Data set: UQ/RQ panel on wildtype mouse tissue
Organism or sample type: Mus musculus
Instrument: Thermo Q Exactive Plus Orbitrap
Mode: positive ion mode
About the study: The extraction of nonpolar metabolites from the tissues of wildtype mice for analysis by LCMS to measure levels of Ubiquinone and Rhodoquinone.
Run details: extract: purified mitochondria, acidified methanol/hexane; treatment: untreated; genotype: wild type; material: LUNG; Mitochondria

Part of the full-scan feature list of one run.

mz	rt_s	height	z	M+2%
848.625	584	1.7e4	-	-
903.547	584	1.7e4	-	-
706.671	584	1.6e4	-	-
946.567	584	2.8e4	-	-
837.518	584	2.5e4	-	-
809.587	584	2.2e4	-	-
963.573	584	1.7e4	-	-
627.786	584	1.5e4	-	-
783.589	584	2.6e4	-	-
853.491	585	1.4e4	-	-
949.573	585	2.3e4	-	-
954.792	585	4.6e4	1	-
811.593	585	3.6e4	-	-
927.767	585	2.8e4	-	-
965.568	585	1.4e4	-	-
780.572	585	5.9e4	-	-
847.475	585	1.8e4	-	-
914.767	585	1.7e4	1	-
928.585	585	1.4e4	-	-
755.566	585	1.4e4	-	-
789.633	585	5.2e4	-	-
870.703	585	4.7e4	1	33
834.615	585	4.7e4	1	-
725.527	585	4.5e4	-	-
746.572	585	4.1e4	-	-
771.579	585	3.1e4	-	-
944.474	585	2.7e4	1	-
793.555	585	2.3e4	-	-
601.519	585	1.5e4	-	-
827.470	585	1.4e4	-	-
926.763	586	5.2e4	-	-
787.597	586	3.5e4	-	-
778.567	586	2.8e4	-	-
943.482	586	2.2e4	-	-
785.587	586	2.2e4	-	-
753.558	586	2.2e4	-	-
777.563	586	2.0e4	-	-
704.534	586	1.9e4	-	-
701.518	586	1.4e4	-	-
744.554	586	5.0e4	1	-
796.584	586	4.5e4	-	-
808.585	586	4.4e4	-	-
781.576	586	3.0e4	-	-
884.744	586	1.7e4	1	-
893.475	586	1.4e4	1	53
820.596	586	1.4e4	-	-
875.492	586	1.4e4	-	-
794.568	586	4.1e4	-	-
718.538	586	3.3e4	1	-
886.765	586	2.7e4	1	-
816.689	586	2.1e4	-	-
858.713	586	1.6e4	-	-
902.759	586	3.3e4	1	-
783.573	586	3.3e4	-	-
754.568	586	3.0e4	-	-
940.775	586	1.7e4	-	-
740.525	586	1.4e4	-	-
846.630	586	2.8e4	1	-
793.561	586	2.1e4	-	-
891.640	586	1.9e4	-	-
729.417	586	1.8e4	-	-
703.532	586	1.8e4	-	-
813.694	586	3.2e4	-	-
748.522	587	2.9e4	-	-
651.534	587	2.3e4	1	-
816.714	587	2.3e4	-	-
819.596	587	2.3e4	-	-
726.528	587	1.9e4	-	-
889.569	587	1.4e4	-	-
606.554	587	4.3e4	-	-
797.592	587	2.0e4	-	-
890.649	587	3.0e4	1	-
872.644	587	1.7e4	-	-
675.500	587	1.9e4	-	-
906.635	587	1.8e4	-	-
815.696	587	4.3e4	-	-
813.548	587	2.9e4	-	-
757.567	588	1.8e4	-	-
841.576	588	1.7e4	-	-
892.659	588	1.7e4	1	-
812.534	588	6.0e4	-	-
813.688	588	2.7e4	-	-
839.561	588	2.0e4	-	-
751.538	588	1.6e4	-	-
887.562	588	4.1e4	-	-
629.549	588	3.3e4	-	-
840.573	588	3.3e4	-	-
814.535	588	2.2e4	-	-
874.663	588	1.5e4	-	-
772.524	588	1.9e4	-	-
616.187	588	1.6e4	1	60
789.616	589	3.2e4	-	-
824.460	589	2.2e4	-	-
703.534	589	1.4e4	-	-
942.484	590	1.4e4	-	-
850.474	590	1.8e4	-	-
845.673	590	1.8e4	-	-
754.565	591	1.7e4	-	-
942.488	591	1.4e4	-	-
906.621	591	1.5e4	-	-
888.573	591	2.3e4	-	-
814.544	591	1.5e4	-	-
816.692	592	1.5e4	-	-
941.487	592	2.6e4	-	-
675.496	592	1.4e4	-	-
813.689	593	2.0e4	-	-
769.560	593	1.4e4	-	-
814.536	593	1.8e4	-	-
771.580	594	1.5e4	-	-
813.540	594	2.1e4	-	-
889.574	594	1.6e4	-	-
872.625	594	1.5e4	-	-
759.222	595	1.4e4	-	-
754.560	595	1.7e4	-	-
789.638	595	2.8e4	-	-
845.695	595	1.5e4	-	-
731.596	596	1.5e4	-	-
813.683	597	2.2e4	-	-
752.547	598	1.5e4	-	-
789.614	599	2.2e4	-	-
890.643	599	2.0e4	-	-
708.500	599	1.6e4	1	-
834.622	599	1.9e4	-	-
781.565	600	1.8e4	-	-
814.537	600	1.6e4	-	-
756.554	601	6.0e4	1	-
909.543	601	4.7e4	1	-
754.540	601	2.9e4	-	-
931.526	601	1.6e4	-	-
816.699	601	1.4e4	-	-
755.547	602	1.4e4	-	-
786.499	602	2.1e4	-	-
697.478	602	1.4e4	-	-
813.543	602	2.6e4	-	-
811.588	602	1.5e4	-	-
892.673	602	1.4e4	-	-
858.517	603	1.6e4	-	-
619.310	603	1.4e4	-	-
845.697	603	1.4e4	-	-
772.516	604	1.4e4	-	-
680.490	604	2.3e4	-	-
754.554	604	1.6e4	1	-
926.767	605	1.5e4	-	-
754.547	605	1.4e4	-	-
752.544	605	1.5e4	-	-
620.435	605	1.5e4	-	-
785.589	605	1.5e4	-	-
813.554	606	1.8e4	-	-
781.571	607	1.5e4	-	-
811.587	607	1.8e4	-	-
787.607	608	1.7e4	-	-
844.696	608	2.7e4	-	-
665.465	609	1.7e4	-	-
906.612	610	1.8e4	-	-
787.601	610	1.9e4	-	-
731.582	610	1.5e4	-	-
811.597	611	1.4e4	-	-
744.559	611	2.0e4	-	-
709.508	612	1.4e4	-	-
834.241	612	1.7e4	-	-
813.559	613	1.7e4	-	-
770.575	613	2.2e4	-	-
909.542	613	1.4e4	-	-
845.698	613	1.8e4	-	-
813.545	613	1.7e4	1	-
797.591	614	1.4e4	-	-
767.539	614	1.4e4	-	-
811.585	614	1.7e4	-	-
870.703	614	2.1e4	-	-
754.561	616	1.4e4	-	-
813.556	616	1.9e4	-	-
872.624	616	1.4e4	-	-
793.566	618	1.6e4	-	-
844.695	618	2.8e4	1	-
954.788	619	1.6e4	-	-
811.580	619	1.5e4	-	-
794.576	619	1.5e4	-	-
816.712	619	2.1e4	-	-
902.752	619	1.6e4	-	-
752.541	620	1.6e4	-	-
721.559	620	1.4e4	-	-
797.582	621	1.5e4	-	-
811.591	621	1.4e4	-	-
813.557	621	2.0e4	-	-
872.623	621	1.4e4	-	-
844.669	622	2.3e4	-	-
845.695	623	1.5e4	-	-
730.564	623	2.9e4	-	-
754.555	623	1.6e4	-	-
811.600	624	1.8e4	-	-
813.685	624	2.3e4	-	-
834.242	624	1.8e4	-	-
747.579	624	1.4e4	-	-
890.627	624	1.4e4	-	-
811.587	624	1.9e4	-	-
752.538	624	1.5e4	-	-
844.672	625	2.4e4	1	-
813.544	625	1.6e4	-	-
797.591	625	1.5e4	-	-
813.552	626	1.7e4	1	35
